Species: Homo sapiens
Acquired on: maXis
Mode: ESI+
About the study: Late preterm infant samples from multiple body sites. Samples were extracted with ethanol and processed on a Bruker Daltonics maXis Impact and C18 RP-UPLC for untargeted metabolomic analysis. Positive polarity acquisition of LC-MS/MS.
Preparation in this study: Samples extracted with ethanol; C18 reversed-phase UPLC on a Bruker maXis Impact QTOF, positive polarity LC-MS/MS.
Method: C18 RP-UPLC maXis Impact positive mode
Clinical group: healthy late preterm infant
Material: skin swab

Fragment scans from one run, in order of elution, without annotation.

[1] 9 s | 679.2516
Ion m/z;RelativeIntensity
367.1418;39
366.1393;231
365.1364;999
365.0623;21
339.1131;24
338.1082;92
337.1037;563

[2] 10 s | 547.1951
Ion m/z;RelativeIntensity
339.1096;31
338.1075;210
337.1050;999
234.0825;22
233.0773;131

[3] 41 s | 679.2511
Ion m/z;RelativeIntensity
367.1338;26
366.1372;198
365.1363;999
338.1099;125
337.1045;610

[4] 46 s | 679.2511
Ion m/z;RelativeIntensity
367.1498;44
366.1385;227
365.1362;999
338.1089;101
337.1031;540

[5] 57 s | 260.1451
Ion m/z;RelativeIntensity
235.0824;99
218.0802;48
217.0742;406
217.0418;50
199.0644;243
180.0905;528
171.0851;999
162.0804;118
153.0732;44
151.0695;69
145.0157;36
144.0608;118
143.1067;67
127.0506;137
125.0949;82
118.0455;250
109.0415;53
107.0871;52

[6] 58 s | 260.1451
Ion m/z;RelativeIntensity
235.0842;70
218.0779;96
217.0749;469
215.0207;79
199.0639;262
181.0533;45
180.0894;558
171.0856;999
162.0806;133
151.0688;109
144.9963;48
144.0609;179
143.1044;56
127.0509;129
127.0082;65
125.0946;83
118.0467;272
109.0426;66

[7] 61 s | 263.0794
Ion m/z;RelativeIntensity
261.1310;999
217.0718;67
215.0293;55
171.0855;73
151.0723;43
144.9953;53
143.1049;67
125.0959;83
118.0465;44
105.0348;58

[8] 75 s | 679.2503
Ion m/z;RelativeIntensity
367.1451;34
366.1395;212
365.1345;999
338.1063;97
337.1043;525

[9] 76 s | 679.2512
Ion m/z;RelativeIntensity
367.1391;28
366.1381;218
365.1353;999
339.1118;22
338.1079;108
337.1049;555

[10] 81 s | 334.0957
Ion m/z;RelativeIntensity
215.0243;31
150.0625;106
149.0590;999
106.0377;29
105.0337;358

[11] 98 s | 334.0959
Ion m/z;RelativeIntensity
215.0242;48
150.0606;83
149.0590;999
106.0365;34
105.0335;203

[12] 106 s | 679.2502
Ion m/z;RelativeIntensity
367.1395;37
366.1391;220
365.1355;999
338.1065;89
337.1033;599

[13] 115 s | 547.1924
Ion m/z;RelativeIntensity
339.1091;32
338.1050;172
337.1037;999
234.0793;23
233.0770;140

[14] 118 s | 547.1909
Ion m/z;RelativeIntensity
339.1118;27
338.1069;224
337.1041;999
234.0785;22
233.0772;137

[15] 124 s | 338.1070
Ion m/z;RelativeIntensity
338.1091;999
215.0233;515

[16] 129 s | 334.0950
Ion m/z;RelativeIntensity
197.0112;21
150.0611;75
149.0584;999
105.0333;308

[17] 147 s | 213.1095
Ion m/z;RelativeIntensity
167.0692;181
149.0580;474
107.0503;53
106.0372;150
105.0339;999
95.0495;166
77.0398;57

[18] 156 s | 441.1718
Ion m/z;RelativeIntensity
441.1715;999
301.0743;20
279.1142;18
259.0828;19
234.0815;34
233.0755;139
204.0781;23
203.0571;17
201.0423;25
185.0437;21

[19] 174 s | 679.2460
Ion m/z;RelativeIntensity
367.1443;38
366.1394;231
365.1338;999
338.1068;110
337.1023;425

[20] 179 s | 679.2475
Ion m/z;RelativeIntensity
367.1425;41
366.1383;250
365.1330;999
338.1071;129
337.1034;536

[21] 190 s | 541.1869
Ion m/z;RelativeIntensity
541.1876;999
539.2626;88
523.2708;92
523.1758;38
481.1702;49
479.1845;95
397.1412;47
338.1041;101
337.1023;421
329.0823;191
285.0662;37
283.1494;121
282.1375;38
281.1343;280
267.1529;108
234.0846;40
195.1018;39
151.0361;57

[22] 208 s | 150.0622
Ion m/z;RelativeIntensity
150.0659;42
106.0394;70
105.0344;999
105.0056;41
95.0485;278
77.0389;171

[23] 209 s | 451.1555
Ion m/z;RelativeIntensity
451.1562;999
272.1498;90
268.0755;68
267.1591;49
239.1196;39
235.1249;35
185.0827;130
153.0533;74
151.0355;35
137.0571;35
124.0392;50
105.0352;60

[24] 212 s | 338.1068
Ion m/z;RelativeIntensity
338.1078;999
321.1659;225
267.1590;204
245.0647;217
149.0600;212
89.0606;583

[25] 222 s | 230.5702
Ion m/z;RelativeIntensity
216.0251;85
215.0215;999
198.0146;73
197.0108;722
181.0366;45
180.0030;35
179.0008;368
163.0263;81
160.9905;158
150.0613;65
149.0587;558
145.0169;34
119.0005;33
106.0371;96
105.0334;962
95.0489;90
77.0393;65
56.9686;33

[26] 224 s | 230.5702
Ion m/z;RelativeIntensity
216.0252;90
215.0211;996
198.0136;61
197.0111;765
181.0350;30
180.0018;32
178.9999;400
163.0263;56
160.9904;224
150.0620;77
149.0584;537
137.0109;37
117.0000;33
106.0363;114
105.0337;999
95.0495;113
77.0390;80
56.9683;36

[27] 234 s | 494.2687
Ion m/z;RelativeIntensity
494.2697;999
492.2641;102
491.7615;151
491.2637;152
337.0995;66
303.0308;163
285.0611;228
267.1588;137
267.0546;225
249.1464;79
233.0786;76
215.0201;157
197.0102;111
177.1104;79
133.0853;383
111.0718;65
102.0667;111
89.0602;212

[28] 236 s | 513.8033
Ion m/z;RelativeIntensity
305.1361;999
285.0651;218
267.1531;219
211.1702;762
197.0131;193
193.1588;824
177.1094;419
175.1458;446
149.0608;202
144.0800;202
137.0950;277
135.1145;401
133.0842;744
127.0392;309
109.1001;189
102.0688;227
89.0604;433
80.0545;223

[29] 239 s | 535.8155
Ion m/z;RelativeIntensity
533.3046;118
338.1051;131
337.1033;289
325.1277;277
285.0654;206
267.0541;141
251.1574;120
221.1381;158
221.1152;137
197.0133;156
177.1091;267
155.0964;159
144.0780;149
133.0862;999
124.0805;266
102.0653;163
89.0596;489
80.0552;245

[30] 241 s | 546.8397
Ion m/z;RelativeIntensity
339.1078;29
338.1079;212
337.1035;999
234.0835;25
233.0775;148
133.0845;35
89.0599;22

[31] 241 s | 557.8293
Ion m/z;RelativeIntensity
385.1849;183
365.1428;130
355.1213;129
349.1585;130
348.1846;162
337.1044;556
277.0976;170
265.0974;138
259.0864;218
249.1419;158
247.0832;390
233.0773;130
229.0781;156
177.1125;235
149.0605;354
133.0852;999
124.0791;197
89.0601;395

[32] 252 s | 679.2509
Ion m/z;RelativeIntensity
677.3724;25
367.1837;21
367.1419;39
366.2022;23
366.1381;221
365.1926;67
365.1353;999
338.1053;126
337.1992;28
337.1040;648

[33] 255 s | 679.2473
Ion m/z;RelativeIntensity
367.1410;21
366.1380;162
365.1956;47
365.1351;999
338.1045;115
337.1027;468
335.1801;36

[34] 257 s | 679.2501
Ion m/z;RelativeIntensity
367.1415;33
366.1362;230
365.1349;999
363.1765;20
351.2167;23
338.1058;101
337.1030;501
335.1793;72

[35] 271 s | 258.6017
Ion m/z;RelativeIntensity
233.0342;32
229.0378;39
216.0256;30
215.0215;564
211.0233;31
198.0150;34
197.0117;364
193.0142;26
180.0064;24
179.0008;209
164.0766;74
163.0746;404
160.9903;85
133.0162;28
106.0373;92
105.0333;999
95.0483;42

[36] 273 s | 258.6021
Ion m/z;RelativeIntensity
233.0323;22
229.0385;24
216.0270;30
215.0218;443
211.0243;21
198.0133;34
197.0105;234
191.0565;24
178.9999;154
164.0761;35
163.0742;377
160.9901;83
151.0240;22
133.0144;26
106.0367;86
105.0331;999

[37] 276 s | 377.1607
Ion m/z;RelativeIntensity
313.0941;238
296.0884;76
295.0842;406
277.0733;75
259.1025;62
258.1000;999
233.0316;40
216.0250;46
215.0221;500
209.0668;119
206.0868;112
197.0826;192
197.0115;361
191.0579;83
179.0007;195
160.9899;74
145.0681;71
105.0333;161

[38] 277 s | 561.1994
Ion m/z;RelativeIntensity
515.1924;41
342.0931;128
341.0895;724
325.0834;35
324.0808;152
323.1805;33
323.0793;999
314.1001;70
313.0948;497
296.0886;61
295.0838;420
277.0734;78
261.1085;127
255.0533;47
215.0212;274
197.0106;162
179.0006;95
160.9908;48

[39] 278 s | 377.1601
Ion m/z;RelativeIntensity
313.0949;274
295.0847;494
277.0737;75
259.1010;47
258.1006;999
255.0540;53
233.0318;49
216.0247;55
215.0215;619
209.0663;122
206.0868;111
197.0813;225
197.0117;359
191.0585;112
179.0006;228
160.9910;100
145.0696;68
105.0336;239

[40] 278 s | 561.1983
Ion m/z;RelativeIntensity
515.1945;78
399.1101;56
342.0930;116
341.0908;692
324.0821;133
323.1828;67
323.0786;999
321.1703;50
313.0952;536
296.0853;69
295.0852;374
277.0733;78
262.1126;67
261.1083;182
255.0546;50
215.0208;294
197.0111;210
179.0011;95

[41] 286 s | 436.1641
Ion m/z;RelativeIntensity
436.1651;999
434.2524;60
434.2186;41
433.2523;112
378.1611;99
377.2395;48
377.1549;251
347.1096;38
317.1346;167
243.0877;54
236.1325;96
235.1313;443
197.0101;60
176.1148;43
175.1108;217
133.1013;61
131.0837;51
105.0320;54

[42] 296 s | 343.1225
Ion m/z;RelativeIntensity
343.1218;408
293.2082;54
277.1430;138
204.0428;182
197.0929;75
197.0102;66
188.0679;90
164.0790;84
163.0751;970
158.0920;55
157.0870;238
156.0792;999
155.0712;115
154.0645;130
141.0563;113
124.0868;109
123.0799;176
105.0336;643

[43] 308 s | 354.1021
Ion m/z;RelativeIntensity
354.0991;999
352.2112;307
351.2043;363
285.0673;314
215.0186;557
197.0073;565
187.1452;337
166.9561;307
135.0761;303
105.0336;557

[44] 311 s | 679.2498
Ion m/z;RelativeIntensity
387.2048;30
367.1740;24
367.1435;20
366.1388;238
365.1353;999
353.0986;116
338.1067;119
337.1043;605

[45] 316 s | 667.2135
Ion m/z;RelativeIntensity
622.0284;90
610.2546;147
609.2507;477
550.2284;91
549.2313;281
489.2067;127
369.1659;102
354.1029;171
353.0991;999
351.1858;71
338.1093;145
337.1041;953
335.2140;89
287.1603;131
227.1416;235
209.1330;79
185.1326;61
169.1009;98

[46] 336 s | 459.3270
Ion m/z;RelativeIntensity
459.3295;999
457.3173;111
261.0916;35
233.0807;45
215.0208;42
197.0094;42
149.1311;38

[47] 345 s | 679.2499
Ion m/z;RelativeIntensity
383.1778;22
367.1449;29
366.1372;238
365.1357;999
365.0593;20
338.1067;133
337.1045;516
335.2164;29

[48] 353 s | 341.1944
Ion m/z;RelativeIntensity
341.1925;505
339.1115;60
285.1294;115
269.1303;56
183.1066;52
163.0751;946
105.0337;999

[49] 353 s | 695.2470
Ion m/z;RelativeIntensity
693.4485;31
383.1372;44
382.1317;280
381.1311;999
371.2063;48
369.1976;59
365.1329;27
338.1057;75
337.1043;362
335.2134;59

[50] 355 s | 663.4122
Ion m/z;RelativeIntensity
663.4150;123
622.0302;83
387.2042;280
371.2110;210
370.1968;170
369.1937;999
365.1328;73
353.2000;83
351.1836;294
349.1965;67
337.1030;88
335.2163;76
303.1131;69
287.1167;131
273.1000;93
269.1045;79
247.0825;127
229.0739;65

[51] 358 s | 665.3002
Ion m/z;RelativeIntensity
665.2997;207
387.2056;259
371.2097;205
370.1994;250
369.1943;999
367.1812;100
354.0815;95
353.1963;131
353.0793;616
351.1848;378
337.1023;80
334.0948;117
287.1143;130
285.0991;145
273.1009;106
269.1042;114
247.0842;134
149.0606;80

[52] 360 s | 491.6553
Ion m/z;RelativeIntensity
476.1097;82
475.1066;298
389.0905;82
372.0838;27
371.0801;123
345.0644;32
335.0989;130
334.0959;999
285.0645;77
273.0768;25
267.0540;58
215.0221;96
197.0121;63
179.0018;39
150.0624;51
149.0594;526
106.0368;27
105.0337;296

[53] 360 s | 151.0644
Ion m/z;RelativeIntensity
149.0594;178
106.0387;153
105.0357;999
96.0524;32
95.0496;295
78.0428;21
77.0396;208

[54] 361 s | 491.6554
Ion m/z;RelativeIntensity
476.1101;85
475.1069;296
389.0909;81
372.0837;24
371.0801;132
345.0643;33
336.0928;25
335.0988;121
334.0959;999
285.0643;84
273.0773;27
267.0537;55
215.0226;92
197.0116;64
179.0016;36
150.0626;56
149.0593;559
105.0337;296

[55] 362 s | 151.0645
Ion m/z;RelativeIntensity
149.0595;190
106.0389;146
105.0359;999
96.0531;29
95.0495;303
78.0434;24
77.0396;216

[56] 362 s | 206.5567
Ion m/z;RelativeIntensity
198.0126;81
197.0116;999
179.0012;733
168.9966;140
160.9899;258
150.9826;162
106.0350;105
105.0348;926
95.0500;197
77.0395;135
56.9706;86

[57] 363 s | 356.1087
Ion m/z;RelativeIntensity
311.0818;73
285.0615;39
267.0523;23
215.0226;155
197.0125;57
179.0014;40
160.9893;24
150.0635;53
149.0593;999
119.0484;105
105.0332;370

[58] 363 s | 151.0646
Ion m/z;RelativeIntensity
149.0590;166
106.0385;159
105.0356;999
96.0529;34
95.0494;283
78.0434;20
77.0398;165

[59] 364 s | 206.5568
Ion m/z;RelativeIntensity
198.0154;140
197.0121;885
179.0011;432
168.9934;77
160.9907;266
150.9816;203
117.0013;133
105.0354;999
95.0492;254
77.0416;89

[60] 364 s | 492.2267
Ion m/z;RelativeIntensity
476.1092;73
475.1062;288
389.0903;77
372.0821;25
371.0805;114
345.0638;26
336.0925;25
335.0988;112
334.0957;999
285.0641;75
273.0778;26
267.0538;55
215.0221;93
197.0119;59
179.0013;30
150.0627;48
149.0593;519
105.0337;303

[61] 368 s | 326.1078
Ion m/z;RelativeIntensity
303.0706;57
225.0591;141
207.0489;40
199.0459;157
181.0347;61
150.0602;38
149.0594;999
106.0399;38
105.0334;483

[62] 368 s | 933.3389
Ion m/z;RelativeIntensity
638.2397;36
637.2363;101
622.2271;20
621.2279;107
620.2272;355
619.2241;999
469.0463;85

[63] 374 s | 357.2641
Ion m/z;RelativeIntensity
357.2626;999
355.2799;55
355.2182;49
249.0627;45
228.2330;29
197.0109;29
164.0784;33
163.0758;123
149.0589;57
130.0487;97
129.0646;46
105.0332;90

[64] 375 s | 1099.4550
Ion m/z;RelativeIntensity
1099.4573;999
1041.4343;21
1040.4353;90
1039.4333;184
980.4214;17
979.4196;49
919.3663;21
503.2842;21

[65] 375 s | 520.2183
Ion m/z;RelativeIntensity
518.3885;112
518.3157;85
517.3849;252
517.3194;184
409.1247;83
403.1301;85
305.0959;113
215.0233;88
184.0722;300
163.0746;276
157.0780;68
150.0619;128
149.0587;999
137.0929;90
105.0341;369

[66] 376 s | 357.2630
Ion m/z;RelativeIntensity
357.2610;999
355.2845;28
355.2143;31
296.2539;27
249.0624;131
192.9965;35
174.9928;21
163.0757;50
149.0608;27
130.0491;40
105.0338;72

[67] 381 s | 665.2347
Ion m/z;RelativeIntensity
353.1233;27
352.1237;235
351.1199;999
338.1063;124
337.1044;659

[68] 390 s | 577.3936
Ion m/z;RelativeIntensity
577.3920;999
575.3580;37
575.3214;52
575.2819;22
574.3965;21
366.1376;91
365.1379;132
365.0952;21
339.1052;30
338.1082;200
337.1040;878
337.0512;45
276.1249;22
275.1263;35
262.1089;69
261.1094;398
261.0681;24
233.0789;35

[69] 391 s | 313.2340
Ion m/z;RelativeIntensity
313.2350;116
150.0627;48
149.0595;999
106.0373;26
105.0334;362

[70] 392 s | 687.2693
Ion m/z;RelativeIntensity
685.4371;47
647.2532;50
477.6984;32
387.1602;38
366.1418;66
365.1375;296
357.1540;54
353.1994;57
347.2211;31
347.1596;398
346.1851;178
345.1795;999
337.1090;48
335.1896;86
291.0988;51
289.1190;87
177.1110;37
159.1179;33

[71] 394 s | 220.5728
Ion m/z;RelativeIntensity
216.0308;92
215.0219;999
198.0145;87
197.0107;680
179.0018;474
168.9933;150
160.9909;178
151.9841;53
150.9848;121
106.0378;103
105.0339;807
95.0515;111
77.0416;53

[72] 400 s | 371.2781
Ion m/z;RelativeIntensity
371.2771;999
307.4907;48
298.4937;41
297.4890;78
105.0349;101
58.9640;77

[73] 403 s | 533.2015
Ion m/z;RelativeIntensity
522.1533;113
521.1491;349
505.1403;48
504.1422;297
503.1388;973
400.1147;136
399.1121;575
381.1020;175
363.1305;125
362.1279;999
301.1095;356
215.0227;137
197.0124;110
179.0014;61
164.0786;134
163.0750;989
106.0377;73
105.0339;878

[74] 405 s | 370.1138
Ion m/z;RelativeIntensity
317.0064;21
293.0332;25
253.0157;64
212.9864;29
164.0790;39
163.0755;387
106.0373;76
105.0338;999
95.0507;38
